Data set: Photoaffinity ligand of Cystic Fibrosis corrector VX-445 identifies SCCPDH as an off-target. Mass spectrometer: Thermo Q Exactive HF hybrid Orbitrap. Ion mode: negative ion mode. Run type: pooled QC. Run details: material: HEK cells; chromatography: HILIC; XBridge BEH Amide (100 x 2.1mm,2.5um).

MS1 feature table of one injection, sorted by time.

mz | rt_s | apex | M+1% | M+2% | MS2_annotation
96.9696 | 585 | 1.0e6 | - | - |
78.9590 | 585 | 3.5e5 | - | - |
116.9278 | 585 | 2.8e5 | - | - |
342.0879 | 587 | 2.8e5 | - | - |
96.9695 | 590 | 9.4e5 | - | - |
96.9697 | 590 | 9.2e5 | - | - |
116.9278 | 591 | 2.8e5 | - | - |
116.9278 | 592 | 2.6e5 | - | - |
275.1252 | 593 | 2.4e5 | 13 | - |
116.9278 | 595 | 2.6e5 | - | - |
354.0615 | 596 | 2.9e5 | - | - |
540.0542 | 599 | 3.8e5 | 19 | 5 |
78.9590 | 599 | 3.2e5 | - | - |
377.1138 | 599 | 3.0e5 | 15 | 5 |
662.1032 | 599 | 2.5e6 | 25 | 6 |
89.0244 | 602 | 3.5e5 | - | - |
319.0364 | 602 | 3.2e5 | - | - |
221.0599 | 603 | 4.1e6 | 8 | 5 |
191.0193 | 603 | 2.8e5 | 9 | - | Citric acid, C6H8O7 [M-H]-
89.0244 | 604 | 3.2e5 | - | - |
259.0225 | 604 | 3.8e5 | - | - |
333.0595 | 605 | 2.1e6 | 10 | 3 |
96.9695 | 605 | 8.6e5 | - | - |
89.0244 | 605 | 3.3e5 | - | - |
78.9590 | 608 | 2.9e5 | - | - |
116.9277 | 608 | 2.6e5 | - | - |
116.9278 | 610 | 2.5e5 | - | - |
89.0245 | 610 | 3.0e5 | - | - |
96.9696 | 611 | 7.9e5 | - | - |
78.9591 | 614 | 2.7e5 | - | - |
89.0244 | 614 | 2.8e5 | - | - |
78.9590 | 616 | 2.6e5 | - | - |
89.0244 | 617 | 3.0e5 | - | - |
613.1415 | 617 | 2.6e5 | 24 | 6 |
116.9278 | 617 | 2.5e5 | - | - |
116.9278 | 619 | 2.7e5 | - | - |
160.9755 | 620 | 1.1e6 | - | - |
89.0244 | 621 | 3.0e5 | - | - |
174.9556 | 621 | 2.9e5 | - | - |
158.9779 | 621 | 1.1e7 | - | - |
272.9592 | 622 | 2.9e6 | - | - |
386.9396 | 622 | 4.1e5 | - | - |
274.9565 | 622 | 7.9e5 | 15 | 9 |
130.9829 | 622 | 1.1e6 | 2 | 14 |
273.9601 | 622 | 8.0e5 | - | - |
89.0242 | 622 | 2.8e5 | - | - |
96.9602 | 623 | 1.7e6 | - | - |
100.9333 | 623 | 2.9e5 | - | - |
160.9754 | 623 | 1.7e6 | 4 | - |
114.9879 | 624 | 1.3e6 | 13 | 15 |
158.9779 | 624 | 1.2e7 | 11 | 2 |
674.0507 | 624 | 6.8e5 | 32 | 19 |
116.9277 | 624 | 3.4e5 | - | - |
606.0755 | 624 | 5.3e6 | 19 | 5 |
100.9333 | 624 | 3.3e5 | - | - |
278.9154 | 624 | 2.6e5 | 27 | 29 |
164.9343 | 625 | 8.0e5 | - | - |
210.9402 | 625 | 2.5e5 | 13 | 15 |
96.9600 | 625 | 5.9e6 | 0 | 5 |
116.9278 | 626 | 3.8e5 | - | - |
89.0244 | 627 | 3.0e5 | - | - |
89.0243 | 631 | 2.6e5 | - | - |
96.9601 | 631 | 9.5e5 | - | - |
96.9696 | 634 | 6.2e5 | - | - |
259.0226 | 634 | 2.4e5 | - | - |
96.9695 | 636 | 6.4e5 | - | - |
96.9695 | 639 | 6.6e5 | - | - |
89.0244 | 640 | 3.0e5 | - | - |
566.0521 | 645 | 2.4e5 | 28 | 5 |
565.0486 | 645 | 1.4e6 | - | - |
89.0245 | 645 | 2.9e5 | - | - |
89.0244 | 647 | 2.8e5 | - | - |
96.9696 | 647 | 6.9e5 | - | - |
89.0244 | 650 | 2.8e5 | 5 | - |
96.9695 | 653 | 6.7e5 | - | - |
611.1459 | 658 | 9.3e5 | 25 | 10 |
191.0194 | 658 | 3.6e5 | - | - | Citric acid, C6H8O7 [M-H]-
89.0244 | 660 | 2.7e5 | - | - |
96.9696 | 660 | 6.5e5 | - | - |
426.0228 | 660 | 2.8e5 | - | - |
89.0244 | 663 | 2.8e5 | - | - |
89.0244 | 667 | 2.7e5 | - | - |
146.9605 | 669 | 4.7e5 | - | - |
174.9555 | 670 | 4.9e6 | 3 | 1 |
304.9142 | 670 | 3.5e5 | 6 | 2 |
89.0244 | 680 | 2.7e5 | - | - |
96.9696 | 683 | 5.6e5 | - | - |
89.0245 | 684 | 2.8e5 | - | - |
579.0281 | 684 | 3.9e5 | 19 | - |
96.9696 | 687 | 5.5e5 | - | - |
96.9696 | 692 | 5.3e5 | - | - |
174.9556 | 696 | 1.1e6 | - | - |
96.9696 | 697 | 5.4e5 | - | - |
89.0245 | 698 | 2.6e5 | - | - |
96.9696 | 702 | 5.3e5 | - | - |
89.0244 | 702 | 2.6e5 | - | - |
89.0244 | 709 | 2.7e5 | - | - |
89.0245 | 713 | 2.6e5 | - | - |
89.0244 | 719 | 2.5e5 | - | - |
89.0245 | 721 | 2.5e5 | - | - |
